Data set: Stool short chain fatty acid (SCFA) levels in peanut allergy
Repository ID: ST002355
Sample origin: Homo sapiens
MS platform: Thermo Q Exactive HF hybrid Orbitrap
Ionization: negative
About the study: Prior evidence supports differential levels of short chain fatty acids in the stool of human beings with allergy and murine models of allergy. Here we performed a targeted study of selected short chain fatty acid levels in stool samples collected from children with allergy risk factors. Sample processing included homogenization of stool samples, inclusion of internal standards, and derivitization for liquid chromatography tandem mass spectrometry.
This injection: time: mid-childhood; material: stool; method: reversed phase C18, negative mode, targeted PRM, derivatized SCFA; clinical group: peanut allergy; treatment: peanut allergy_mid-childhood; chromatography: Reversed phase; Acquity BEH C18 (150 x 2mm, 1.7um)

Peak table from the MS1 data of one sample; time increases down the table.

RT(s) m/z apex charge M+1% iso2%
562 321.1564 6.8e3 - - -
562 169.8325 6.6e3 - - -
562 265.8505 1.8e4 - - -
562 331.9319 1.6e4 - - -
562 215.9294 1.5e4 - - -
562 358.8604 1.0e4 - - -
562 402.1857 8.1e3 - - -
562 363.8689 6.7e3 - - -
562 417.1115 6.4e3 - - -
563 344.1249 8.7e3 - - -
563 320.9032 8.0e3 - - -
563 437.0702 7.3e3 - - -
563 210.9828 6.6e3 - - -
563 209.8329 1.7e4 - - -
563 297.0618 1.5e4 - - -
563 488.0804 1.1e4 - - -
563 200.1283 7.4e3 - - -
563 280.9376 7.1e3 - - -
563 266.9235 2.5e4 - - -
563 152.0340 1.3e4 - - -
563 267.8475 1.2e4 - - -
563 342.2127 1.0e4 - - -
563 196.9209 9.2e3 - - -
563 371.1892 8.7e3 - - -
563 385.8794 7.5e3 - - -
563 179.9016 7.2e3 - - -
563 313.8801 6.4e3 - - -
563 257.8186 1.2e4 - - -
563 449.0150 1.0e4 - - -
563 389.0379 7.1e3 - - -
563 313.1279 6.9e3 - - -
563 171.1016 6.1e3 - - -
564 332.0765 2.3e4 - - -
564 344.1612 1.3e4 - - -
564 477.0101 1.3e4 - - -
564 461.0373 9.3e3 - - -
564 493.1485 9.0e3 - - -
564 263.8889 7.9e3 - - -
564 268.8681 7.5e3 - - -
564 395.0716 6.9e3 - - -
564 262.9112 2.6e4 - - -
564 199.8985 1.2e4 - - -
564 209.9345 8.6e3 - - -
564 187.1330 6.1e3 - - -
565 163.8962 3.0e4 - - -
565 435.0431 1.2e4 - - -
565 247.9231 1.2e4 - - -
565 467.0539 1.2e4 - - -
565 301.9176 1.1e4 - - -
565 318.8742 1.0e4 - - -
565 285.1703 8.8e3 - - -
565 215.0917 8.4e3 - - -
565 476.0015 8.4e3 - - -
565 312.9349 6.6e3 - - -
565 190.9036 6.4e3 - - -
565 197.9222 6.3e3 - - -
565 378.0880 1.3e4 - - -
565 310.8616 7.0e3 - - -
565 388.8779 6.1e3 - - -
565 255.8215 1.2e4 - - -
565 339.9081 7.3e3 - - -
565 257.9131 1.7e4 - - -
565 403.8779 8.7e3 - - -
565 175.0600 6.1e3 - - -
566 417.1166 2.9e4 - - -
566 383.2071 2.0e4 - - -
566 337.2016 1.6e4 - - -
566 425.0957 7.3e3 - - -
566 176.8162 6.8e3 - - -
566 345.1705 1.4e4 - - -
566 185.0809 8.1e3 - - -
566 174.0009 7.1e3 - - -
566 319.8884 6.1e3 - - -
566 297.0594 1.5e4 - - -
567 490.0959 2.9e4 - - -
567 463.0771 1.9e4 - - -
567 363.0943 1.7e4 - - -
567 165.8932 1.0e4 - - -
567 339.1630 1.0e4 - - -
567 362.8743 1.0e4 - - -
567 384.2105 7.7e3 - - -
567 292.9865 6.9e3 - - -
567 203.0554 6.3e3 - - -
567 415.1370 2.4e4 - - -
567 336.0753 1.2e4 - - -
567 432.8646 8.1e3 - - -
567 168.9191 7.2e3 - - -
567 495.0878 2.3e4 - - -
567 459.1266 2.2e4 - - -
567 361.8717 2.2e4 - - -
567 395.9079 1.9e4 - - -
567 160.9343 1.7e4 - - -
567 250.8869 1.6e4 - - -
567 325.1475 1.1e4 - - -
567 366.8742 9.5e3 - - -
567 491.0860 7.4e3 - - -
567 214.1067 6.9e3 - - -
567 439.1402 2.0e4 - - -
567 368.0858 1.8e4 - - -
567 367.1356 1.6e4 - - -
567 463.8953 1.0e4 - - -
567 461.1587 1.0e4 - - -
567 286.9078 7.4e3 - - -
567 243.9555 7.4e3 - - -
567 305.9172 7.1e3 - - -
567 328.8940 6.8e3 - - -
567 430.9277 6.1e3 - - -
568 248.8992 1.2e4 - - -
568 178.8143 1.1e4 - - -
568 420.8407 8.8e3 - - -
568 228.9595 7.0e3 - - -
568 313.1112 6.7e3 - - -
568 330.8986 1.7e4 - - -
568 356.1147 1.3e4 - - -
568 175.9676 1.1e4 - - -
568 428.1135 1.1e4 - - -
568 460.0856 8.8e3 - - -
568 162.8923 7.0e3 - - -
569 160.9142 1.2e4 - - -
569 179.9016 1.1e4 - - -
569 317.8917 1.1e4 - - -
569 495.0978 1.8e4 - - -
569 271.9207 2.3e4 - - -
569 181.9164 1.9e4 - - -
569 227.1282 1.3e4 - - -
570 253.1441 2.0e4 - - -
570 152.0452 3.1e4 - - -
570 339.0183 2.3e4 - - -
570 369.0802 2.6e4 - - -
570 376.0130 2.2e4 - - -
570 327.1384 1.7e4 - - -
570 294.9145 1.6e4 - - -
570 156.8942 1.6e4 - - -
571 298.1520 2.5e4 - - -
571 320.8904 2.5e4 - - -
571 333.0151 2.4e4 - - -
571 174.9138 2.2e4 - - -
571 201.1122 1.9e4 - - -
571 473.1729 1.6e4 - - -
571 278.0929 3.1e4 - - -
571 257.9181 2.8e4 - - -
571 277.0139 2.8e4 - - -
571 277.1780 2.2e4 - - -
571 228.9629 1.9e4 - - -
571 223.1273 2.6e4 - - -
571 232.9344 2.5e4 - - -
571 170.9843 1.9e4 - - -
571 175.9675 1.6e4 - - -
571 150.9816 1.6e4 - - -
571 450.0367 1.5e4 - - -
572 321.0465 3.1e4 - - -
572 319.0484 2.6e4 - - -
572 222.0877 2.3e4 - - -
572 224.7374 1.6e4 - - -
572 385.0479 2.7e4 - - -
572 304.1220 2.7e4 - - -
572 442.0032 3.0e4 - - -
572 495.0977 2.6e4 - - -
573 218.9814 1.9e4 - - -
573 199.9353 1.7e4 - - -
573 154.9175 1.1e4 - - -
573 248.9179 2.9e4 - - -
573 331.9319 2.5e4 - - -
573 173.1172 2.2e4 - - -
573 185.0808 1.1e4 - - -
573 181.0150 1.1e4 - - -
573 224.9206 1.2e4 - - -
573 248.8993 1.1e4 - - -
573 314.9234 7.6e3 - - -
574 162.8379 9.5e3 - - -
574 283.9128 8.6e3 - - -
574 283.0852 8.4e3 - - -
574 271.0807 8.2e3 - - -
574 182.9206 6.5e3 - - -
574 266.1301 2.0e4 - - -
574 313.1278 1.2e4 - - -
574 385.1322 9.6e3 - - -
574 273.1339 8.2e3 - - -
574 176.8162 7.6e3 - - -
574 411.1453 7.3e3 - - -
574 450.1174 6.3e3 - - -
574 253.1440 1.1e4 - - -
574 411.8929 7.8e3 - - -
575 309.1315 1.0e4 - - -
575 384.8838 6.3e3 - - -
575 329.1257 1.0e4 - - -
575 316.8961 8.5e3 - - -
575 294.8848 1.0e4 - - -
575 400.9087 7.8e3 - - -
575 257.1752 7.8e3 - - -
575 369.9050 6.2e3 - - -
575 387.8759 6.2e3 - - -
575 308.1558 1.1e4 - - -
575 356.1250 8.2e3 - - -
575 398.8860 7.4e3 - - -
576 215.0090 1.6e4 - - -
576 297.0638 1.3e4 - - -
576 282.9360 1.2e4 - - -
576 360.8573 8.7e3 - - -
576 219.9493 8.3e3 - - -
